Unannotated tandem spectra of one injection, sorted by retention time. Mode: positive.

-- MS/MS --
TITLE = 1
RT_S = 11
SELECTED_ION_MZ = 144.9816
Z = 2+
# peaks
55.824 (12)
56.752 (9)
57.704 (9)
59.175 (11)
60.707 (9)
61.493 (12)
62.162 (12)
62.930 (100)
63.392 (9)
69.894 (11)
78.360 (19)
84.688 (16)
88.171 (10)
88.462 (14)
121.966 (89)
135.358 (9)
144.981 (23)
157.266 (11)

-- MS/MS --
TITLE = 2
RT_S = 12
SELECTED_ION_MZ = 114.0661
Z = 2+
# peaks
57.945 (9)
58.678 (9)
59.301 (10)
61.098 (10)
63.117 (11)
63.950 (10)
64.092 (11)
69.070 (9)
69.871 (10)
69.896 (13)
79.055 (17)
84.688 (9)
86.072 (10)
88.462 (11)
91.686 (9)
96.081 (10)
114.066 (100)
133.999 (9)

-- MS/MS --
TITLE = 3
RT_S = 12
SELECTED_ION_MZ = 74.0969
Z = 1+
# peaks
53.343 (2)
57.045 (3)
57.584 (2)
58.926 (2)
59.052 (3)
62.432 (3)
64.660 (2)
65.234 (2)
69.895 (3)
74.097 (100)

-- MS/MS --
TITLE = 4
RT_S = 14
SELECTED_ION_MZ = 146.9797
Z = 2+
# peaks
59.806 (21)
60.708 (26)
62.218 (21)
62.221 (25)
62.296 (19)
62.570 (26)
63.810 (25)
64.091 (31)
64.517 (21)
64.928 (100)
69.897 (27)
78.362 (42)
82.744 (20)
84.686 (22)
84.691 (28)
88.463 (33)
100.650 (29)
123.965 (81)

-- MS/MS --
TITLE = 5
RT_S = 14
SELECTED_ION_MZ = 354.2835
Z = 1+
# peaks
69.894 (77)
103.076 (100)
172.073 (65)
283.063 (51)
348.952 (56)

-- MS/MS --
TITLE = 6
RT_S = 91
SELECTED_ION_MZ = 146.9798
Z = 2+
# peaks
60.707 (19)
62.220 (29)
62.568 (43)
62.977 (18)
64.093 (20)
64.928 (100)
65.234 (20)
65.526 (17)
69.034 (34)
69.894 (19)
78.360 (26)
84.640 (18)
84.688 (20)
85.070 (17)
92.417 (18)
100.647 (20)
123.965 (76)
134.002 (16)

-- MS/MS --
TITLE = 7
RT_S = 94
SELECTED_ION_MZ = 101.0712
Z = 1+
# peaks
56.751 (54)
58.310 (67)
59.061 (94)
60.707 (48)
61.495 (70)
62.162 (50)
62.218 (64)
62.221 (51)
62.433 (48)
67.309 (47)
69.894 (53)
75.966 (46)
78.330 (52)
78.358 (100)
82.129 (56)
84.687 (72)
86.375 (46)
88.459 (47)

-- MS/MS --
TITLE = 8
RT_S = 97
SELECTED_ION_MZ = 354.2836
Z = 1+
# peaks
59.050 (64)
62.094 (67)
64.091 (94)
103.076 (100)
130.970 (72)
133.992 (79)

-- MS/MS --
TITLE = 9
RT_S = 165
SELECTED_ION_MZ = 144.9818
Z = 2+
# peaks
58.310 (13)
58.678 (12)
59.051 (10)
59.934 (15)
60.837 (10)
61.230 (25)
61.627 (19)
62.222 (13)
62.705 (14)
62.930 (99)
66.857 (15)
67.310 (11)
78.359 (25)
84.690 (13)
115.543 (13)
121.966 (100)
133.996 (14)
134.028 (12)

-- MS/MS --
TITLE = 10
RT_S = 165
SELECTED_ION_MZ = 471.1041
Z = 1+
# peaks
54.918 (9)
57.071 (41)
59.051 (10)
59.991 (25)
83.111 (11)
84.005 (10)
116.053 (29)
172.115 (28)
315.981 (11)
471.106 (100)

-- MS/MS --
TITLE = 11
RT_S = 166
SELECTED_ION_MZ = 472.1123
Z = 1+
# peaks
57.071 (86)
59.991 (56)
61.893 (21)
62.029 (24)
69.894 (24)
116.053 (65)
133.996 (33)
155.048 (23)
166.974 (19)
172.115 (100)
307.679 (24)
322.103 (20)
353.828 (21)
416.002 (24)
435.127 (26)
440.828 (27)
472.110 (85)

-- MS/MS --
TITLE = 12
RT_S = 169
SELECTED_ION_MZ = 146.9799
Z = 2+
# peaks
59.934 (36)
62.221 (25)
62.569 (31)
62.705 (23)
62.841 (21)
64.928 (78)
69.034 (47)
69.869 (31)
69.895 (39)
73.126 (26)
78.328 (23)
78.360 (39)
84.685 (24)
84.690 (30)
88.463 (35)
94.400 (27)
123.964 (100)
157.259 (26)

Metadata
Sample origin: Mus musculus
Mass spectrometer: Thermo Q Exactive Orbitrap
Preparation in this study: Retinas extracted in 80% methanol with isotope-labelled amino acid standards, bead homogenized, dried, reconstituted in water. Z-HILIC/pHILIC column, pH 9 gradient, Q Exactive Orbitrap with polarity switching.
Run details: time: postnatal day 17; strain: C57BL/6J; material: retina; health: oxygen-induced retinopathy; dose: 0.6 ug/g body weight; treatment: L-serine
Project: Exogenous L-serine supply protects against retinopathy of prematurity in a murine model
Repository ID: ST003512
